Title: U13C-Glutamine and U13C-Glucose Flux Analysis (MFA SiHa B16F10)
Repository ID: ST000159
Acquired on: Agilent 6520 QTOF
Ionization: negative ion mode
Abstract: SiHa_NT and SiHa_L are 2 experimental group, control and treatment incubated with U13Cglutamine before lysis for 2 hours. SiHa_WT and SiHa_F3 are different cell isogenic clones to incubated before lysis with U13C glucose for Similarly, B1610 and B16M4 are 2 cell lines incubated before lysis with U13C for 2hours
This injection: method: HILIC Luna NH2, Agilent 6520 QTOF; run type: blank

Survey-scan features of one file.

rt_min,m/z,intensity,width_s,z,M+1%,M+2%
26.90,446.255,9.6e2,11,-,-,-
26.92,658.342,1.1e3,25,-,-,-
26.92,417.869,9.7e2,7,-,-,-
26.92,684.347,9.4e2,6,-,-,-
26.92,501.293,9.3e2,12,-,-,-
26.93,256.961,1.6e3,7,-,-,-
26.93,313.992,1.4e3,18,-,-,-
26.93,717.378,1.2e3,13,-,-,-
26.93,675.373,1.2e3,11,-,-,-
26.93,409.204,1.1e3,14,-,-,-
26.93,538.812,1.0e3,11,-,-,-
26.93,291.102,1.0e3,15,-,-,-
26.93,256.874,1.0e3,28,-,-,-
26.93,535.315,1.0e3,27,-,-,-
26.93,642.346,9.9e2,8,-,-,-
26.95,317.896,1.5e3,5,-,-,-
26.95,198.957,1.2e3,33,-,-,-
26.95,651.354,1.2e3,6,-,-,-
26.95,574.306,1.0e3,15,-,-,-
26.95,495.292,9.4e2,9,-,-,-
26.97,361.191,1.9e3,6,-,-,-
26.97,448.990,1.3e3,35,-,-,-
26.97,466.284,1.2e3,17,-,-,-
26.97,639.346,1.2e3,14,-,-,-
26.97,157.126,1.1e3,12,-,-,-
26.97,255.235,9.5e2,4,-,-,-
26.97,775.381,9.3e2,12,-,-,-
26.97,753.365,9.1e2,7,-,-,-
26.98,673.361,1.5e3,9,-,-,-
26.98,685.364,1.4e3,34,1,65,-
26.98,404.229,1.3e3,13,-,-,-
26.98,343.214,1.3e3,15,-,-,-
26.98,626.340,1.3e3,25,-,-,-
26.98,659.358,1.3e3,17,-,-,-
26.98,215.916,1.2e3,20,-,-,-
26.98,619.341,9.7e2,9,-,-,-
26.98,631.346,9.5e2,8,-,-,-
26.98,747.378,9.4e2,12,-,-,-
26.98,713.366,9.2e2,21,-,-,-
27.00,448.263,1.7e3,20,-,-,-
27.00,313.906,1.6e3,15,-,-,-
27.00,372.958,1.6e3,11,-,-,-
27.00,355.859,1.6e3,32,-,-,-
27.00,715.382,1.5e3,30,-,-,-
27.00,551.325,1.1e3,8,-,-,-
27.00,391.235,1.1e3,7,-,-,-
27.00,757.407,9.6e2,17,-,-,-
27.00,777.388,9.5e2,14,-,-,-
27.00,660.356,9.4e2,23,-,-,-
27.00,703.361,9.4e2,4,-,-,-
27.00,809.398,9.2e2,11,-,-,-
27.02,327.219,1.2e3,11,-,-,-
27.02,727.373,1.2e3,34,-,-,-
27.02,671.358,1.2e3,27,-,-,-
27.02,476.286,1.1e3,11,-,-,-
27.02,682.361,1.1e3,27,-,-,-
27.02,661.352,1.1e3,9,-,-,-
27.02,785.413,1.1e3,17,-,-,-
27.02,609.345,1.1e3,14,-,-,-
27.02,644.354,1.1e3,17,-,-,-
27.02,501.203,1.1e3,11,-,-,-
27.02,819.419,1.1e3,32,-,-,-
27.02,775.397,1.0e3,6,-,-,-
27.02,649.366,1.0e3,16,-,-,-
27.02,451.292,9.2e2,12,-,-,-
27.03,643.359,2.1e3,17,-,-,-
27.03,194.938,1.8e3,10,-,-,-
27.03,553.333,1.3e3,10,-,-,-
27.03,171.141,1.2e3,14,-,-,-
27.03,235.927,1.2e3,38,-,-,-
27.03,683.369,1.2e3,13,-,-,-
27.03,695.372,1.2e3,9,-,-,-
27.03,474.293,1.2e3,10,-,-,-
27.03,783.423,1.1e3,18,-,-,-
27.03,523.296,1.0e3,23,-,-,-
27.03,509.310,1.0e3,21,-,-,-
27.03,490.288,9.8e2,30,-,-,-
27.03,691.380,9.3e2,8,-,-,-
27.05,519.329,1.7e3,65,-,-,-
27.05,476.298,1.4e3,42,-,-,-
27.05,627.332,1.2e3,18,-,-,-
27.05,729.382,1.1e3,32,-,-,-
27.05,313.239,1.1e3,9,-,-,-
27.05,641.356,1.0e3,8,-,-,-
27.05,778.365,9.7e2,11,-,-,-
27.05,691.364,9.4e2,10,-,-,-
27.05,346.016,9.3e2,11,-,-,-
27.05,733.385,9.2e2,15,-,-,-
27.07,656.348,1.4e3,25,-,-,-
27.07,700.381,1.3e3,9,-,-,-
27.07,751.373,1.1e3,14,-,-,-
27.07,494.295,1.1e3,16,-,-,-
27.07,807.399,1.0e3,8,-,-,-
27.08,447.276,1.6e3,8,-,-,-
27.08,673.372,1.3e3,38,-,-,-
27.08,486.970,1.3e3,16,-,-,-
27.08,645.357,1.3e3,20,-,-,-
27.08,331.254,1.1e3,18,-,-,-
27.08,761.391,1.0e3,29,-,-,-
27.08,592.339,9.6e2,8,-,-,-
27.08,482.282,9.5e2,11,-,-,-
27.10,643.367,1.9e3,53,-,-,-
27.10,463.273,1.8e3,16,-,-,-
27.10,735.376,1.4e3,26,-,-,-
27.10,687.368,1.1e3,12,-,-,-
27.10,537.181,1.1e3,6,-,-,-
27.10,725.396,1.1e3,22,-,-,-
27.10,713.377,1.1e3,30,-,-,-
27.10,276.932,1.1e3,5,-,-,-
27.10,574.320,9.9e2,12,-,-,-
27.10,719.377,9.7e2,15,-,-,-
27.10,619.352,9.5e2,7,-,-,-
27.10,753.382,9.4e2,14,-,-,-
27.12,659.361,1.4e3,36,-,-,-
27.12,608.363,1.2e3,25,-,-,-
27.12,749.383,1.1e3,8,-,-,-
27.12,437.973,1.1e3,13,-,-,-
27.12,445.180,9.6e2,16,-,-,-
27.13,433.289,1.9e3,35,-,-,-
27.13,177.045,1.9e3,16,-,-,-
27.13,194.941,1.9e3,9,-,-,-
27.13,409.996,1.5e3,19,-,-,-
27.13,311.226,1.4e3,12,-,-,-
27.13,444.976,1.4e3,7,-,-,-
27.13,354.957,1.2e3,36,-,-,-
27.13,363.210,1.0e3,10,-,-,-
27.13,521.310,1.0e3,47,-,-,-
27.13,508.813,9.8e2,14,-,-,-
27.15,236.177,2.0e3,8,-,-,-
27.15,94.042,1.8e3,17,-,-,-
27.15,596.805,1.6e3,9,1,52,-
27.15,304.170,1.5e3,17,-,-,-
27.15,287.225,1.1e3,15,-,-,-
27.15,460.294,1.1e3,17,-,-,-
27.15,431.235,1.1e3,16,-,-,-
27.15,702.382,1.0e3,15,-,-,-
27.15,591.340,9.4e2,23,-,-,-
27.15,401.153,9.3e2,9,-,-,-
27.17,213.191,2.0e3,9,-,-,-
27.17,609.360,1.4e3,13,-,-,-
27.17,737.362,1.4e3,8,-,-,-
27.17,617.355,1.3e3,31,-,-,-
27.17,736.370,1.0e3,19,-,-,-
27.17,689.363,9.8e2,13,-,-,-
27.17,202.057,9.4e2,14,-,-,-
27.17,885.421,9.2e2,6,-,-,-
27.17,633.376,9.2e2,9,-,-,-
27.18,275.111,2.1e3,32,-,-,-
27.18,463.277,1.8e3,71,-,-,-
27.18,477.289,1.5e3,46,-,-,-
27.18,325.037,1.4e3,11,-,-,-
27.18,791.412,1.2e3,36,-,-,-
27.18,530.979,1.1e3,9,-,-,-
27.18,793.396,1.1e3,25,-,-,-
27.18,716.378,1.0e3,4,-,-,-
27.20,380.974,2.0e3,39,-,-,-
27.20,701.381,1.9e3,39,-,-,-
27.20,444.972,1.8e3,12,-,-,-
27.20,430.972,1.6e3,11,-,-,-
27.20,417.268,1.6e3,26,-,-,-
27.20,350.091,1.3e3,13,-,-,-
27.20,404.985,1.3e3,26,-,-,-
27.20,391.232,1.2e3,8,-,-,-
27.20,551.333,1.0e3,21,-,-,-
27.20,493.310,1.0e3,20,-,-,-
27.20,783.423,9.5e2,6,-,-,-
27.20,393.032,9.4e2,13,-,-,-
27.20,374.862,9.1e2,9,-,-,-
27.22,404.235,1.9e3,27,-,-,-
27.22,494.961,1.8e3,17,-,-,-
27.22,595.792,1.4e3,21,-,-,-
27.22,590.941,1.2e3,15,-,-,-
27.22,157.126,1.1e3,25,-,-,-
27.22,377.196,1.0e3,7,-,-,-
27.22,485.294,1.0e3,13,-,-,-
27.22,635.353,9.7e2,8,-,-,-
27.23,318.153,1.5e3,36,-,-,-
27.23,269.219,1.3e3,19,-,-,-
27.23,581.353,1.2e3,19,-,-,-
27.23,243.202,1.2e3,4,-,-,-
27.23,474.288,1.1e3,32,-,-,-
27.23,429.006,1.0e3,17,-,-,-
27.23,517.307,1.0e3,32,-,-,-
27.23,499.298,9.9e2,23,-,-,-
27.25,261.131,1.9e3,54,-,-,-
27.25,235.113,1.4e3,35,-,-,-
27.25,495.303,1.3e3,19,-,-,-
27.25,217.104,1.2e3,34,-,-,-
27.25,530.975,1.2e3,25,-,-,-
27.25,520.325,1.0e3,32,-,-,-
27.25,211.214,9.8e2,4,-,-,-
27.27,291.100,1.8e3,11,-,-,-
27.27,448.266,1.8e3,71,-,-,-
27.27,491.299,1.5e3,62,-,-,-
27.27,430.976,1.4e3,38,-,-,-
27.27,358.006,1.2e3,12,-,-,-
27.27,544.968,1.2e3,13,-,-,-
27.27,311.223,1.2e3,18,-,-,-
27.27,420.235,1.2e3,47,-,-,-
27.28,406.240,1.5e3,16,-,-,-
